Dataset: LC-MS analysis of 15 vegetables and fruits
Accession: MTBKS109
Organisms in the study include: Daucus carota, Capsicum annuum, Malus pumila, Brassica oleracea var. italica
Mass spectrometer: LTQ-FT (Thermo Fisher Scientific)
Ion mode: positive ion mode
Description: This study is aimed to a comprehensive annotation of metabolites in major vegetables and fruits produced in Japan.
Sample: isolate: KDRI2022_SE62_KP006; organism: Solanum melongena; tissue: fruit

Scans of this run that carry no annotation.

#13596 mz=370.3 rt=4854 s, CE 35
mass | Height
----- | -----
154.0 | 33
210.2 | 31
222.1 | 40
241.3 | 57
258.5 | 79
259.2 | 513
264.2 | 44
276.2 | 364
277.2 | 999
282.1 | 546
292.4 | 54
293.3 | 93
294.3 | 601
300.2 | 128
310.2 | 53
318.2 | 337
328.3 | 78
336.2 | 493
352.3 | 64

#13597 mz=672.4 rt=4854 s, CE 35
mass | Height
----- | -----
313.3 | 335
331.1 | 999
492.5 | 219
502.1 | 72
559.4 | 31
561.9 | 34
626.3 | 31
637.2 | 165
653.8 | 225
654.4 | 205
655.0 | 178

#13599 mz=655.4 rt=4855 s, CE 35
mass | Height
----- | -----
229.9 | 103
256.3 | 125
259.3 | 100
327.1 | 137
352.9 | 63
362.8 | 56
407.5 | 61
475.5 | 66
493.4 | 114
499.3 | 146
501.5 | 78
512.3 | 56
537.1 | 71
539.1 | 87
565.1 | 74
567.3 | 83
575.5 | 57
581.1 | 114
581.7 | 72
584.5 | 68
587.4 | 112
595.5 | 118
597.3 | 65
619.3 | 197
623.3 | 100
624.2 | 150
636.8 | 999
637.6 | 779

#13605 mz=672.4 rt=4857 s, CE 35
mass | Height
----- | -----
313.4 | 308
331.1 | 999
475.2 | 32
491.7 | 79
492.7 | 245
616.2 | 37
619.3 | 35
628.5 | 55
636.6 | 58
637.4 | 133
653.7 | 115
654.6 | 242
655.2 | 40

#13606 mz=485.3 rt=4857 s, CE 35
mass | Height
----- | -----
214.2 | 55
239.4 | 70
241.2 | 161
248.9 | 133
259.1 | 64
260.3 | 63
274.9 | 59
278.2 | 71
294.0 | 61
295.4 | 84
297.9 | 54
305.2 | 59
325.0 | 68
349.7 | 168
351.0 | 68
353.6 | 81
356.9 | 55
359.3 | 72
375.9 | 85
397.2 | 73
425.2 | 120
436.3 | 62
440.2 | 61
450.4 | 62
453.1 | 149
464.6 | 59
467.3 | 999
469.6 | 92

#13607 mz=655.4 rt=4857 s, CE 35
mass | Height
----- | -----
245.0 | 127
257.4 | 149
316.6 | 120
324.1 | 118
330.1 | 79
343.0 | 82
356.7 | 97
362.2 | 169
363.2 | 136
389.3 | 122
426.3 | 140
441.3 | 114
463.2 | 108
475.4 | 79
479.6 | 108
509.3 | 82
559.4 | 93
591.6 | 157
595.3 | 340
596.4 | 164
597.6 | 141
609.4 | 170
611.4 | 87
619.4 | 155
623.4 | 120
627.1 | 231
636.5 | 999
637.3 | 962

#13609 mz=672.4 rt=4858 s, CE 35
mass | Height
----- | -----
277.5 | 193
302.3 | 101
308.2 | 92
313.6 | 167
314.6 | 152
331.1 | 492
332.1 | 355
336.5 | 152
347.9 | 447
349.3 | 88
363.4 | 93
378.5 | 105
382.9 | 96
388.7 | 160
399.1 | 207
471.3 | 85
492.3 | 197
493.7 | 172
501.2 | 128
525.3 | 86
542.4 | 104
592.5 | 142
622.8 | 102
623.9 | 132
637.4 | 346
641.4 | 234
655.3 | 999
656.3 | 98

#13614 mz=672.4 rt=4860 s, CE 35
mass | Height
----- | -----
313.3 | 516
331.0 | 999
491.7 | 34
492.6 | 310
637.0 | 152
653.7 | 51
654.5 | 266

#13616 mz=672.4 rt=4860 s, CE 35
mass | Height
----- | -----
257.3 | 213
291.1 | 189
305.5 | 276
313.4 | 492
329.6 | 283
331.1 | 596
332.0 | 341
344.7 | 386
361.5 | 414
378.2 | 486
412.3 | 252
421.4 | 258
425.3 | 220
435.1 | 305
455.3 | 316
491.3 | 378
492.2 | 256
502.2 | 452
508.0 | 701
527.3 | 198
539.2 | 218
558.4 | 313
584.9 | 263
603.8 | 218
608.1 | 317
623.3 | 176
637.5 | 555
655.4 | 999

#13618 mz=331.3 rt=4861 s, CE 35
mass | Height
----- | -----
313.3 | 999

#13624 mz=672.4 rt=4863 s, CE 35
mass | Height
----- | -----
295.3 | 177
313.4 | 108
314.4 | 84
331.1 | 185
332.5 | 210
337.3 | 152
338.2 | 74
354.2 | 74
361.0 | 121
378.9 | 66
408.3 | 86
421.2 | 83
427.3 | 74
475.2 | 115
483.4 | 71
494.0 | 144
495.4 | 80
539.5 | 145
541.5 | 143
559.0 | 117
573.3 | 79
575.0 | 127
599.6 | 152
613.3 | 151
629.4 | 138
636.8 | 69
639.3 | 191
655.2 | 999

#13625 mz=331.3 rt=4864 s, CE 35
mass | Height
----- | -----
313.3 | 999

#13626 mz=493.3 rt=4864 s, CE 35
mass | Height
----- | -----
153.9 | 124
206.9 | 216
249.0 | 100
260.3 | 135
261.0 | 118
270.4 | 166
279.1 | 189
285.3 | 101
287.2 | 217
293.4 | 128
305.4 | 238
321.1 | 203
327.4 | 114
328.9 | 105
337.3 | 301
364.2 | 170
378.2 | 97
380.9 | 199
404.4 | 380
423.3 | 122
434.0 | 211
435.1 | 128
438.1 | 144
447.5 | 185
449.6 | 126
457.6 | 141
475.3 | 999
476.1 | 211

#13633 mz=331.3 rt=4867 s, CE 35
mass | Height
----- | -----
313.2 | 999

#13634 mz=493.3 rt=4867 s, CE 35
mass | Height
----- | -----
147.8 | 75
171.1 | 42
176.1 | 67
240.9 | 75
265.1 | 37
270.7 | 49
276.2 | 78
287.1 | 160
295.0 | 52
305.0 | 42
307.0 | 75
319.2 | 85
321.5 | 172
322.3 | 146
322.9 | 80
333.2 | 87
335.2 | 61
341.4 | 75
351.3 | 91
378.1 | 87
384.3 | 138
404.5 | 83
431.3 | 41
440.4 | 93
446.9 | 116
458.4 | 183
475.3 | 999
476.5 | 201

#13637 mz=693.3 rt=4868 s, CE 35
mass | Height
----- | -----
216.2 | 266
247.1 | 91
291.2 | 852
292.3 | 113
293.2 | 717
294.0 | 175
334.6 | 97
338.6 | 233
375.3 | 112
455.1 | 212
469.0 | 96
473.0 | 180
503.7 | 212
506.6 | 105
531.3 | 686
547.0 | 99
550.3 | 122
557.4 | 125
593.4 | 150
595.7 | 266
605.5 | 92
614.5 | 116
618.1 | 102
634.5 | 162
656.8 | 209
674.1 | 438
674.9 | 686
675.6 | 999

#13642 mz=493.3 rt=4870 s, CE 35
mass | Height
----- | -----
164.9 | 65
247.5 | 54
255.0 | 99
275.1 | 65
276.1 | 101
301.1 | 380
305.2 | 68
321.2 | 417
333.9 | 61
339.0 | 135
347.2 | 157
351.4 | 71
361.3 | 123
365.3 | 136
379.3 | 142
382.0 | 119
389.8 | 78
391.4 | 68
393.9 | 65
407.3 | 95
419.1 | 242
429.9 | 99
431.5 | 79
433.4 | 142
448.1 | 112
475.4 | 999
476.4 | 240
493.5 | 98

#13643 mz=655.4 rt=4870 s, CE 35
mass | Height
----- | -----
268.3 | 159
314.0 | 384
317.5 | 106
318.3 | 240
329.9 | 437
349.2 | 302
360.4 | 231
399.3 | 94
414.3 | 191
424.5 | 185
457.3 | 211
473.4 | 173
480.4 | 121
497.3 | 80
511.5 | 609
540.8 | 303
549.7 | 256
574.1 | 92
581.5 | 198
585.4 | 101
593.3 | 217
594.2 | 354
597.2 | 74
603.5 | 512
610.4 | 274
637.9 | 999
638.6 | 783
639.6 | 113

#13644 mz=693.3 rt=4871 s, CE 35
mass | Height
----- | -----
291.3 | 514
293.2 | 600
294.2 | 167
296.4 | 97
321.1 | 276
333.3 | 93
382.2 | 118
387.2 | 190
426.2 | 122
437.3 | 95
455.1 | 139
485.9 | 177
503.3 | 127
517.4 | 181
521.3 | 148
531.3 | 631
539.1 | 129
549.6 | 98
574.4 | 110
594.6 | 111
613.8 | 101
641.1 | 106
649.2 | 108
657.8 | 110
674.4 | 999
675.6 | 406
677.2 | 168
683.8 | 129

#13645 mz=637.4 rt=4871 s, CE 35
mass | Height
----- | -----
313.3 | 999
409.3 | 39
439.4 | 108
457.2 | 696
475.2 | 127
619.3 | 56

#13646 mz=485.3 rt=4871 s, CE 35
mass | Height
----- | -----
151.0 | 79
230.2 | 76
233.1 | 61
239.1 | 66
255.1 | 92
272.9 | 110
279.1 | 63
309.0 | 137
312.2 | 88
313.1 | 163
341.3 | 91
343.3 | 117
356.2 | 60
373.4 | 77
374.1 | 65
403.5 | 72
407.5 | 68
414.2 | 260
417.0 | 74
424.3 | 91
425.7 | 199
436.7 | 75
437.5 | 77
440.1 | 141
443.4 | 126
450.4 | 214
468.4 | 999
469.2 | 137

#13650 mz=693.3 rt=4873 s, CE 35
mass | Height
----- | -----
198.1 | 125
214.1 | 287
291.3 | 999
293.2 | 245
294.0 | 130
321.0 | 181
351.0 | 120
366.0 | 153
368.2 | 136
391.2 | 141
437.2 | 217
455.1 | 300
479.1 | 154
530.8 | 137
531.4 | 405
537.2 | 136
539.6 | 147
574.3 | 159
595.5 | 128
604.5 | 218
605.3 | 153
606.4 | 135
647.0 | 159
649.3 | 151
657.3 | 117
674.4 | 966
675.4 | 973
676.4 | 136

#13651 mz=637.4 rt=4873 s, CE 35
mass | Height
----- | -----
313.3 | 999
385.2 | 32
409.2 | 39
439.2 | 134
457.3 | 678
475.2 | 175
619.2 | 85

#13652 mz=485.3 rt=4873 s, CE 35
mass | Height
----- | -----
214.3 | 100
240.1 | 74
249.1 | 68
253.0 | 97
271.3 | 83
272.1 | 145
301.1 | 100
313.4 | 117
323.0 | 112
324.5 | 93
329.1 | 161
347.2 | 686
357.1 | 79
382.2 | 156
412.6 | 97
427.0 | 91
437.1 | 97
440.3 | 135
442.4 | 180
443.2 | 105
444.7 | 103
450.3 | 120
463.8 | 97
468.3 | 999
469.3 | 213
474.8 | 197
477.0 | 133
485.7 | 186

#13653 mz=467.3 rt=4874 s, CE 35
mass | Height
----- | -----
177.2 | 79
203.0 | 43
209.1 | 62
213.3 | 47
216.0 | 53
267.4 | 46
277.4 | 69
281.2 | 45
293.4 | 92
295.2 | 152
313.3 | 231
323.5 | 167
327.3 | 110
331.4 | 31
336.4 | 48
337.1 | 81
342.5 | 70
348.3 | 36
366.7 | 31
372.8 | 36
379.5 | 67
389.3 | 163
393.5 | 109
394.6 | 240
395.5 | 148
431.4 | 77
449.3 | 999
450.5 | 188

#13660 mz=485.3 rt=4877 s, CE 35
mass | Height
----- | -----
214.1 | 140
215.1 | 206
230.2 | 107
235.1 | 120
283.1 | 121
285.1 | 103
325.1 | 91
329.0 | 181
330.2 | 125
339.1 | 139
341.3 | 149
347.1 | 524
370.6 | 112
394.9 | 101
419.7 | 146
423.0 | 112
426.5 | 143
429.5 | 141
432.5 | 146
436.5 | 187
437.4 | 224
439.9 | 361
441.6 | 116
442.8 | 136
445.8 | 223
467.6 | 611
468.4 | 999
469.3 | 175

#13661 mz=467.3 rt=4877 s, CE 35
mass | Height
----- | -----
211.0 | 76
241.4 | 63
245.2 | 91
295.3 | 169
307.0 | 86
315.2 | 96
326.1 | 57
327.0 | 78
333.0 | 85
337.3 | 146
346.3 | 68
351.4 | 52
361.1 | 89
366.2 | 55
367.4 | 99
377.4 | 83
379.3 | 122
392.5 | 124
399.4 | 93
408.3 | 55
409.3 | 96
411.1 | 72
422.0 | 97
431.3 | 161
435.4 | 53
449.2 | 999
450.1 | 148
465.8 | 63

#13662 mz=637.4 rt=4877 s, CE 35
mass | Height
----- | -----
313.3 | 999
341.3 | 43
355.3 | 92
385.2 | 34
397.2 | 42
439.3 | 176
457.3 | 754
475.2 | 114
619.5 | 63

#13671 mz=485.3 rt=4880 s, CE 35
mass | Height
----- | -----
144.1 | 118
147.2 | 58
211.0 | 65
269.5 | 62
285.1 | 199
291.3 | 170
295.2 | 62
313.5 | 210
323.2 | 58
327.3 | 88
329.4 | 58
337.1 | 58
341.2 | 318
345.4 | 270
349.3 | 151
353.2 | 207
397.2 | 290
408.9 | 120
425.3 | 197
427.5 | 79
437.2 | 81
447.0 | 151
449.4 | 104
453.3 | 85
457.1 | 74
458.6 | 116
467.3 | 999
485.7 | 130

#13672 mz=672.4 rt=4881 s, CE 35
mass | Height
----- | -----
313.3 | 616
331.2 | 999
363.3 | 32
465.6 | 33
475.4 | 80
478.6 | 39
492.0 | 96
492.7 | 403
537.3 | 32
580.4 | 36
604.7 | 31
625.1 | 33
637.2 | 110
652.0 | 64
653.1 | 75
654.0 | 65
654.6 | 414

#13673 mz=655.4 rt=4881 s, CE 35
mass | Height
----- | -----
192.9 | 76
265.3 | 76
275.2 | 85
348.6 | 69
389.1 | 90
405.5 | 196
417.3 | 181
437.3 | 100
444.4 | 72
495.3 | 113
535.2 | 67
556.0 | 142
577.3 | 147
581.0 | 76
583.8 | 148
588.5 | 98
597.5 | 131
605.3 | 128
609.3 | 62
618.5 | 128
619.7 | 139
620.3 | 93
627.6 | 62
632.7 | 156
636.5 | 999
637.2 | 618
637.9 | 351
655.0 | 104

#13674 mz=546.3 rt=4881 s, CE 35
mass | Height
----- | -----
308.0 | 31
314.1 | 162
342.2 | 277
399.4 | 999
417.2 | 525
471.3 | 72
528.4 | 42

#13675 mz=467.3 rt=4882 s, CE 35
mass | Height
----- | -----
137.7 | 68
173.0 | 127
196.9 | 93
207.0 | 71
221.4 | 40
223.0 | 54
245.3 | 73
247.5 | 129
279.3 | 59
280.3 | 61
295.1 | 75
309.5 | 115
313.3 | 298
320.2 | 63
325.4 | 49
337.4 | 43
339.2 | 101
346.7 | 85
364.8 | 95
366.6 | 249
389.2 | 55
399.3 | 77
405.1 | 87
407.2 | 58
409.1 | 138
420.8 | 165
449.3 | 999
458.9 | 107

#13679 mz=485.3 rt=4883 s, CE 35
mass | Height
----- | -----
178.8 | 127
211.2 | 84
220.2 | 52
223.2 | 87
239.0 | 106
240.2 | 53
253.1 | 57
287.9 | 83
290.9 | 50
307.3 | 51
314.5 | 93
315.5 | 58
337.3 | 45
341.2 | 124
348.9 | 62
355.2 | 51
357.7 | 80
370.3 | 41
383.3 | 91
397.1 | 62
429.0 | 53
431.2 | 62
449.4 | 129
451.3 | 104
455.4 | 56
457.3 | 58
466.0 | 64
467.3 | 999

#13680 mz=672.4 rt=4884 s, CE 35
mass | Height
----- | -----
221.0 | 36
291.3 | 85
294.0 | 42
296.1 | 39
313.3 | 353
331.0 | 999
363.2 | 38
377.1 | 41
378.7 | 49
408.8 | 39
491.9 | 154
492.7 | 365
512.2 | 57
538.5 | 52
541.2 | 35
568.6 | 43
570.7 | 34
604.3 | 39
609.4 | 30
622.7 | 39
626.5 | 48
635.7 | 60
636.7 | 72
637.6 | 137
640.1 | 49
653.6 | 163
654.6 | 360

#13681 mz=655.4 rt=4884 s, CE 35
mass | Height
----- | -----
248.2 | 171
265.2 | 147
277.3 | 89
285.5 | 130
287.9 | 80
309.1 | 147
323.2 | 129
402.3 | 85
416.8 | 86
424.8 | 107
433.4 | 119
450.2 | 93
463.0 | 114
479.1 | 120
499.3 | 115
505.2 | 102
528.5 | 93
537.6 | 90
573.6 | 183
580.2 | 135
594.7 | 86
595.5 | 113
609.5 | 161
619.2 | 88
623.2 | 363
636.0 | 86
636.7 | 300
637.7 | 999

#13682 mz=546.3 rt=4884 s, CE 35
mass | Height
----- | -----
314.2 | 125
342.1 | 267
399.4 | 999
417.1 | 539
471.2 | 58
528.5 | 42

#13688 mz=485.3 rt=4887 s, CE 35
mass | Height
----- | -----
223.2 | 166
230.7 | 211
241.3 | 336
252.8 | 350
258.7 | 676
278.4 | 165
280.3 | 164
299.3 | 375
331.3 | 310
333.2 | 266
341.2 | 362
353.1 | 328
361.8 | 148
372.3 | 157
379.3 | 150
383.1 | 97
389.9 | 111
397.2 | 205
409.3 | 400
413.4 | 282
414.2 | 193
415.3 | 320
425.5 | 84
436.6 | 175
439.4 | 999
449.5 | 462
467.3 | 564
468.4 | 139

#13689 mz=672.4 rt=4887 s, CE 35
mass | Height
----- | -----
265.1 | 49
266.9 | 40
291.2 | 46
313.2 | 245
331.1 | 999
349.4 | 39
361.0 | 66
369.3 | 43
406.9 | 37
415.5 | 43
433.3 | 55
492.5 | 492
493.2 | 160
505.4 | 58
520.6 | 50
538.1 | 52
561.4 | 40
581.7 | 74
582.6 | 50
599.4 | 39
603.2 | 49
605.3 | 162
628.3 | 194
636.2 | 121
637.2 | 203
650.2 | 72
654.5 | 501
655.3 | 175

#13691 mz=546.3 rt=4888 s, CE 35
mass | Height
----- | -----
314.2 | 128
342.1 | 298
399.3 | 999
417.3 | 429
437.1 | 45
471.3 | 62
527.8 | 41
528.6 | 39

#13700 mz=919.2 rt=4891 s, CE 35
mass | Height
----- | -----
303.0 | 698
465.0 | 215
757.0 | 999

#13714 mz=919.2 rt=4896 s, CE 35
mass | Height
----- | -----
303.1 | 544
465.1 | 197
757.1 | 999

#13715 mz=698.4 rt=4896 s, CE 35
mass | Height
----- | -----
265.1 | 125
267.2 | 148
289.1 | 259
296.4 | 121
309.4 | 150
323.2 | 153
336.4 | 190
338.2 | 231
339.3 | 95
351.5 | 103
369.7 | 140
387.4 | 92
419.4 | 100
501.4 | 238
518.9 | 148
520.2 | 307
521.5 | 147
532.4 | 132
552.3 | 177
556.5 | 91
617.3 | 192
628.1 | 280
631.4 | 121
638.2 | 169
648.5 | 120
663.1 | 115
678.9 | 308
680.4 | 999

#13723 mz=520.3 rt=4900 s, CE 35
mass | Height
----- | -----
184.0 | 999
502.4 | 623

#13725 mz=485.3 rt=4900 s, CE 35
mass | Height
----- | -----
179.1 | 93
193.4 | 42
238.3 | 53
239.1 | 91
242.9 | 70
270.2 | 68
274.5 | 60
340.3 | 100
357.4 | 39
384.8 | 37
388.5 | 61
415.9 | 75
419.3 | 131
424.4 | 146
426.1 | 125
432.4 | 79
437.3 | 318
440.2 | 90
441.3 | 128
443.0 | 66
444.8 | 72
450.5 | 302
451.6 | 78
454.2 | 43
454.8 | 48
457.6 | 101
468.4 | 999
469.5 | 193

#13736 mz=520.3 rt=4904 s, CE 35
mass | Height
----- | -----
184.0 | 999
502.3 | 605

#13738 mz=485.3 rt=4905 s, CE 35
mass | Height
----- | -----
181.1 | 107
209.0 | 69
223.4 | 67
253.0 | 70
260.1 | 119
281.8 | 70
289.1 | 74
292.3 | 83
298.3 | 64
303.6 | 98
308.5 | 101
314.2 | 68
329.2 | 168
358.4 | 88
360.1 | 88
391.4 | 112
411.0 | 75
419.0 | 243
427.5 | 106
437.0 | 207
441.2 | 210
444.4 | 65
456.7 | 164
463.4 | 130
468.3 | 999
469.4 | 109
470.6 | 133
485.5 | 181

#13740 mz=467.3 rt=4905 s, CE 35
mass | Height
----- | -----
176.2 | 126
205.1 | 86
240.9 | 48
310.5 | 67
319.5 | 77
327.5 | 80
329.5 | 61
333.3 | 117
351.4 | 248
356.5 | 70
367.0 | 168
375.4 | 67
379.8 | 379
380.4 | 45
393.1 | 188
394.1 | 84
396.5 | 55
407.5 | 58
408.1 | 70
413.5 | 67
421.3 | 151
423.4 | 177
427.9 | 85
432.6 | 45
435.7 | 113
439.1 | 85
441.8 | 112
449.3 | 999

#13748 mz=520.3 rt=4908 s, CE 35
mass | Height
----- | -----
184.0 | 999
502.3 | 624

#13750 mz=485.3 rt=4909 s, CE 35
mass | Height
----- | -----
173.1 | 392
237.1 | 416
251.1 | 704
278.0 | 444
283.0 | 821
285.2 | 556
293.4 | 999
302.1 | 841
312.2 | 393
314.2 | 440
319.2 | 582
324.7 | 933
340.8 | 453
344.2 | 342
351.3 | 605
353.3 | 423
365.4 | 490
388.5 | 439
409.5 | 490
416.6 | 342
423.3 | 946
429.1 | 506
440.2 | 520
449.3 | 570
453.5 | 519
457.4 | 927
467.3 | 945
477.3 | 493

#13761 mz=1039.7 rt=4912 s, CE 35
mass | Height
----- | -----
502.4 | 370
520.3 | 999
534.3 | 66
703.3 | 149
